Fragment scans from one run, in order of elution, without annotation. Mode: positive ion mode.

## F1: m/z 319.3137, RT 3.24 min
55.0138  17
57.0272  6
67.0117  11
69.0291  5
71.0420  16
79.0108  4
81.0243  59
82.0257  10
93.0281  6
95.0367  8
96.0380  6
105.0216  8
107.0353  10
108.0385  7
109.0497  4
115.0728  100
116.0744  11
121.0502  17
123.0657  73
124.0690  12
135.0635  31
271.3361  7
275.8533  5

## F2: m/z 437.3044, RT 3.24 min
69.0262  5
70.0214  5
71.0025  5
73.0211  10
81.0237  7
87.9920  25
93.0203  10
97.0545  11
105.0199  8
107.0378  10
109.0496  7
114.0040  30
116.0193  18
117.0229  5
121.0475  5
123.0686  10
130.0331  8
135.0633  6
142.0340  8
147.0648  5
149.0775  24
150.0796  9
160.0044  11
163.0919  5
188.0374  100
189.0408  12
336.1359  5
353.1860  5

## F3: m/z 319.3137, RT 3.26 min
55.0144  8
57.0289  7
69.0263  9
71.0399  5
79.0092  7
81.0228  28
82.0243  8
91.0131  5
93.0207  17
95.0382  6
105.0229  5
107.0365  18
109.0129  6
109.0496  6
115.0732  100
116.0738  13
123.0667  54
124.0687  8
135.0645  14
136.0683  5

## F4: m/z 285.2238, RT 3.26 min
52.9978  31
55.0149  44
67.0109  33
69.0236  17
79.0077  43
80.0122  17
81.0237  86
91.0056  55
93.0196  28
95.0357  36
105.0213  100
106.0238  14
107.0348  14
109.0484  17
117.0185  15
119.0350  44
128.0102  14
130.0223  14
131.0301  16
142.0260  14
143.0320  28
145.0451  20
155.0280  21
157.0507  21
159.0264  14
163.0573  14
171.0676  21
210.0814  14

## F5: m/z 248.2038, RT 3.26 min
52.9979  21
55.0138  52
67.0121  97
68.0050  28
69.0255  98
76.9914  30
79.0090  38
80.0043  21
81.0249  73
83.0395  18
91.0059  50
93.0231  74
95.0388  48
96.0309  20
96.0447  23
105.0196  100
107.0382  20
109.0513  50
121.0509  27
131.0306  29
133.0493  28
135.0638  23
136.0556  16
147.0643  15
152.0555  28
161.0851  22
178.1014  16
206.0978  61

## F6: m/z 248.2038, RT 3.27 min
55.0140  54
67.0120  64
69.0255  40
76.9938  33
79.0114  46
81.0240  100
91.0062  62
92.0134  17
93.0247  86
94.0156  16
95.0380  36
96.0322  22
97.0536  18
105.0199  43
107.0357  49
109.0522  38
110.0080  22
121.0501  24
123.0670  15
129.0204  16
131.0384  18
133.0510  16
135.0688  18
149.0823  19
164.0493  17
178.1009  21
206.0982  49
232.1040  20

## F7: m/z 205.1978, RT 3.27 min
54.9770  23
55.0146  99
56.0208  6
57.0278  4
67.0117  47
69.0268  20
70.0297  6
76.9950  70
78.0001  6
79.0089  90
80.9877  4
81.0234  100
82.0267  22
91.0075  42
92.0111  14
93.0219  18
94.0263  15
95.0382  23
96.0432  13
105.0209  10
107.0345  17
108.0427  17
121.0503  9
122.0574  10
189.0114  13

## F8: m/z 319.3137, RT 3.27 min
55.0133  6
57.0297  8
67.0104  6
69.0253  5
71.0437  11
79.0086  12
81.0244  37
82.0257  7
92.9792  4
93.0228  7
95.0398  5
105.9469  6
107.0346  7
108.0395  6
115.0731  100
116.0763  10
121.0476  6
123.0656  64
124.0689  8
135.0643  20

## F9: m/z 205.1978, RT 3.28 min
55.0143  100
56.0176  8
57.0304  7
64.9960  17
67.0119  51
68.0159  30
69.0253  17
70.0221  6
70.0304  8
76.9954  54
77.9948  8
79.0104  60
80.0106  12
81.0244  77
91.0085  79
92.0134  20
93.0228  50
94.0297  7
95.0378  9
96.0407  7
105.0207  8
106.0291  5
107.0365  42
119.0371  8
130.0315  13
133.0310  12
146.0149  6
153.0228  9

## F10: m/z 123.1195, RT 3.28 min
50.9834  37
53.0001  55
54.0019  39
55.0150  55
55.8945  25
64.9971  20
66.0043  47
67.0115  31
76.9953  100
77.9950  31
79.0097  55
80.0126  20
91.0064  52

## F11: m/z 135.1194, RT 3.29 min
50.9834  72
52.9973  31
55.0144  6
64.9697  5
64.9954  61
65.9977  7
67.0126  15
73.9697  4
75.9696  5
76.9920  100
77.9933  15
79.0077  43
80.0014  12
81.9932  11
91.0054  39
92.0109  7
103.0039  18
105.0194  10

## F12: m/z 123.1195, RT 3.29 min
49.9747  10
50.9836  17
52.9984  100
55.0146  7
56.0176  23
64.9976  46
66.0012  30
67.0045  22
70.0348  6
76.9935  50
79.0091  23
80.0136  15
81.0251  26
91.0042  45
93.0223  49

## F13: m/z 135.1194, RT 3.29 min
50.9846  29
52.9991  7
55.0124  5
64.9956  6
66.0017  6
76.9934  100
78.0016  5
79.0083  21
80.0102  5
91.0055  44
92.0097  8
93.0087  6
103.0040  11
105.0194  8

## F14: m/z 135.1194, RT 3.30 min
50.9853  63
51.9877  21
52.9993  7
53.0784  5
55.0130  16
64.9710  9
64.9967  48
66.0045  16
68.0079  10
74.9762  13
76.9951  100
77.9959  41
79.0074  46
80.0097  7
91.0082  62
92.0116  9
93.0163  19
94.0355  9
103.0026  20
105.0216  24

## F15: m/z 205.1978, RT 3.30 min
55.0144  100
56.0176  6
57.0277  10
67.0112  42
69.0264  20
76.9934  53
77.9976  4
79.0087  52
80.0112  6
81.0259  46
82.0279  10
83.0378  5
91.0065  32
93.0244  9
95.0416  6
106.0247  15
107.0359  9

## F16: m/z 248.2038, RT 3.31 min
52.9997  9
55.0139  63
57.0302  8
60.0037  15
64.9948  8
67.0110  46
69.0273  27
76.9935  22
79.0096  54
81.0247  66
91.0080  58
92.0127  10
93.0246  27
94.0247  9
95.0381  49
95.9975  5
96.0338  7
105.0214  100
107.0362  47
109.0530  19
119.0348  29
121.0544  5
123.0694  11
131.0330  7
133.0500  36
136.0639  5
147.0693  12
189.1093  11

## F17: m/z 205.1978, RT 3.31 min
53.0038  7
54.0019  7
55.0148  90
58.0234  6
64.9959  9
67.0105  21
68.0168  15
69.0248  10
70.0274  13
76.9934  38
78.0006  7
79.0090  44
80.0166  9
81.0250  100
91.0067  64
93.0228  29
94.0232  6
95.0374  18
96.0426  5
105.0190  10
107.0364  21
123.0717  6
133.0497  5

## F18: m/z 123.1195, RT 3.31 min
50.9832  28
53.0002  14
54.0018  16
76.9947  100
79.0102  28
80.0107  13
81.0284  7
91.0080  25
93.0190  7

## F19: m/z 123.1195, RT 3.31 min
50.9828  31
52.9967  4
55.0130  48
57.0282  5
64.9955  17
66.0029  16
69.0229  5
76.9927  100
79.0080  28

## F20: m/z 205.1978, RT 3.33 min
55.0131  99
56.0191  6
64.9954  5
67.0113  41
69.0287  15
76.9921  47
77.9957  7
79.0095  58
81.0239  100
91.0084  46
93.0230  36
94.0286  8
95.0339  5
105.0217  25
107.0356  14
121.0475  15
123.0613  10
133.0356  4

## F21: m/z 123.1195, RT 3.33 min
50.9823  5
55.0126  14
64.9981  9
67.0099  12
76.9956  100
78.0016  8
79.0124  28
91.0057  44
93.0222  17

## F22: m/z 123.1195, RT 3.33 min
49.9749  12
50.9823  15
51.9897  11
52.9979  31
64.9983  21
66.0017  17
67.0123  6
75.9840  18
76.9939  100
79.0078  47
81.0221  8
83.0354  16
91.0049  13
94.0219  17

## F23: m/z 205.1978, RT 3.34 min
55.0139  100
57.0280  34
64.9951  10
67.0115  51
68.0153  5
69.0268  12
76.9924  18
77.9989  12
79.0081  70
80.0138  9
81.0252  80
82.0257  10
83.0374  7
91.0065  65
93.0235  45
94.0283  8
94.0417  9
95.0373  12
105.0195  11
107.0346  13
109.0535  7
119.0383  7

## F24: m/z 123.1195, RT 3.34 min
50.9832  18
52.9992  40
55.0144  15
64.9947  6
68.0124  9
76.9921  100
79.0100  67
81.0276  5
91.0074  40
93.0216  12

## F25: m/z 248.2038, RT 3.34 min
54.9787  8
55.0141  84
57.0294  8
60.0019  14
64.9936  13
67.0113  31
69.0262  20
76.9927  29
79.0098  65
81.0242  93
82.0282  8
91.0071  54
93.0233  38
94.0252  9
95.0374  60
105.0215  100
106.0243  8
106.9955  10
107.0366  48
109.0529  22
119.0371  38
121.0188  12
123.0709  16
131.0335  15
133.0492  41
134.0497  14
135.0630  11
147.0615  12

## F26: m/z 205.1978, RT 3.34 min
52.9992  7
55.0140  68
57.0276  9
64.9932  7
67.0116  14
69.0264  22
76.9912  20
79.0084  89
81.0238  100
82.0252  17
91.0075  43
93.0214  28
94.0253  4
95.0373  11
105.0211  6
117.0169  6
119.0360  7
121.0467  7
123.0637  5
170.8322  9
192.0365  7

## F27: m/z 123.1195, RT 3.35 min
50.9835  14
52.9990  59
55.0147  14
64.9986  9
66.0033  12
67.0126  25
76.9947  81
79.0087  100
91.0059  27

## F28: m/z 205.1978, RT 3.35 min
52.9996  13
53.9716  7
55.0139  100
56.0170  4
57.0263  10
67.0112  53
69.0261  7
71.0394  9
76.9936  41
77.9955  9
79.0095  42
80.0122  10
81.0255  22
82.0273  18
91.0061  40
93.0243  42
93.0516  7
94.0271  21
95.0379  6
105.0205  12
121.0505  5
123.0644  6
147.0618  7

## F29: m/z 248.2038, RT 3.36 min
55.0139  59
60.0017  12
67.0118  44
69.0251  23
76.9952  20
79.0099  31
81.0241  100
82.0214  9
84.0450  7
91.0071  52
92.0107  6
93.0224  53
95.0364  23
96.0313  12
105.0218  48
107.0358  80
109.0505  45
117.0214  5
119.0324  11
121.0501  7
123.0668  22
133.0491  29
135.0633  28
138.0800  5
144.0233  7
145.0472  9
147.0622  20
148.0607  5

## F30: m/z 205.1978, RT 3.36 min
52.9995  31
55.0138  100
55.8936  11
56.0171  7
57.0266  10
58.0308  6
67.0127  20
69.0254  32
70.0267  5
76.9937  47
79.0090  76
80.0137  8
81.0239  51
82.0279  14
91.0062  41
92.0155  11
93.0226  40
94.0251  14
95.0397  7
105.0209  27
106.0236  7
107.0351  37
110.0546  15
121.0472  8
123.9903  8
133.0487  8

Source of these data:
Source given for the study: Marine sponges, algae and tunicates
Study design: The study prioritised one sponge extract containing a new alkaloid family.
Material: marine sponge n-BuOH extract
Extract: n-BuOH partition of EtOH extract
Method: UPLC-QTOF MS/MS, Agilent 6545
Study: Marine Specimens Lab
Accession: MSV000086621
